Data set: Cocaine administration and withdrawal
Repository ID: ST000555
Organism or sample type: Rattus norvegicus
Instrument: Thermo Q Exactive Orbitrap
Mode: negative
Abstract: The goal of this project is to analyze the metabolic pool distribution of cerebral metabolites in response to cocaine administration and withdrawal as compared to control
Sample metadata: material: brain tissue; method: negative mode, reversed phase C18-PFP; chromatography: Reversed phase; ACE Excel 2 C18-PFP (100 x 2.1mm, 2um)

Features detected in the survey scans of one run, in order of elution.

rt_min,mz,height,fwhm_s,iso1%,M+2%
2.95,889.3,3.3e4,3,-,-
2.95,888.4,2.2e4,3,-,-
2.95,834.8,1.0e4,2,-,-
2.95,425.1,6.6e3,2,-,-
2.96,747.2,2.0e4,3,-,-
2.96,991.1,2.8e4,3,63,17
2.96,382.0,2.0e4,3,-,-
2.96,660.5,1.0e4,4,-,-
2.96,786.1,8.2e3,2,-,-
2.96,458.1,7.2e3,6,-,-
2.96,981.7,6.9e3,4,-,-
2.97,601.9,1.1e4,2,-,-
2.97,765.0,1.0e4,3,-,-
2.97,767.0,9.6e3,3,65,-
2.97,384.0,8.7e3,3,-,-
2.97,603.1,7.3e3,3,-,-
2.97,884.5,6.6e3,4,64,-
2.98,827.4,7.5e3,3,-,-
2.98,500.1,6.5e3,1,-,-
2.99,777.6,2.5e4,2,-,-
2.99,776.8,2.5e4,3,-,-
2.99,667.1,9.9e3,3,21,-
2.99,882.4,8.1e3,3,-,-
2.99,958.2,6.4e3,1,-,-
2.99,907.5,6.0e3,5,-,-
3.00,642.4,2.0e4,2,32,-
3.00,715.7,9.2e3,3,-,-
3.00,758.0,8.6e3,3,-,-
3.00,557.3,7.1e3,5,-,-
3.00,669.2,7.1e3,2,-,-
3.00,811.7,6.7e3,2,-,-
3.00,713.5,6.3e3,3,-,-
3.00,957.4,5.8e3,4,-,-
3.00,750.5,2.2e4,3,-,-
3.00,735.3,2.0e4,2,-,-
3.00,892.8,2.0e4,3,34,-
3.00,935.1,1.4e4,3,-,-
3.00,904.1,8.4e3,5,-,-
3.00,504.3,7.0e3,2,-,-
3.01,770.4,3.0e4,2,47,-
3.01,287.1,1.9e4,2,-,-
3.01,271.1,1.5e4,2,-,-
3.01,241.2,1.5e4,2,-,-
3.01,848.8,1.1e4,2,59,-
3.01,903.5,9.1e3,2,-,-
3.01,411.1,9.0e3,2,37,-
3.01,871.3,7.2e3,3,-,-
3.01,242.2,7.1e3,3,-,-
3.01,473.2,6.5e3,5,-,-
3.02,726.1,3.3e4,2,43,-
3.02,377.2,2.3e4,2,20,-
3.02,775.3,2.0e4,2,-,-
3.02,528.3,1.7e4,3,-,-
3.02,759.3,1.2e4,2,58,-
3.02,870.7,7.8e3,2,-,-
3.02,573.9,5.9e3,4,55,-
3.03,350.1,3.6e4,2,17,-
3.03,773.0,3.4e4,3,62,-
3.03,397.2,1.8e4,4,36,21
3.03,795.1,9.3e3,3,36,-
3.03,480.8,6.4e3,2,-,-
3.03,576.1,6.1e3,4,34,-
3.03,836.9,5.9e3,2,76,-
3.03,847.9,5.7e3,3,-,-
3.03,921.1,2.0e4,2,38,-
3.03,921.7,1.4e4,4,-,-
3.03,465.2,1.1e4,3,37,-
3.03,338.3,8.6e3,2,-,-
3.03,609.4,7.9e3,2,33,-
3.03,826.8,7.5e3,2,80,-
3.03,936.7,6.5e3,3,-,-
3.03,932.3,6.3e3,3,-,-
3.03,937.3,6.1e3,3,-,-
3.04,253.1,1.4e4,2,-,-
3.05,713.4,1.2e4,2,66,-
3.05,760.5,7.9e3,2,-,-
3.05,300.2,6.1e3,3,-,-
3.05,845.2,5.9e3,4,-,-
3.06,507.3,7.8e3,2,-,-
3.06,973.1,5.7e3,3,71,-
3.06,856.0,5.7e3,2,-,-
3.07,373.1,2.3e4,2,22,-
3.07,981.6,1.7e4,3,-,-
3.07,880.3,1.1e4,2,39,-
3.07,980.9,1.1e4,4,-,-
3.07,241.1,1.1e4,2,-,-
3.07,314.3,6.8e3,2,-,-
3.07,242.2,6.7e3,3,-,-
3.08,283.1,2.6e4,2,20,25
3.08,471.3,1.3e4,2,-,-
3.08,992.3,1.1e4,4,-,-
3.08,639.0,6.3e3,3,-,-
3.08,971.8,2.9e4,4,-,-
3.08,349.0,1.2e4,2,-,-
3.08,224.1,9.4e3,2,-,-
3.08,442.3,7.5e3,2,46,-
3.09,988.6,1.7e4,3,43,-
3.09,530.4,7.3e3,2,-,-
3.09,559.7,7.2e3,4,-,-
3.09,560.4,6.5e3,3,-,-
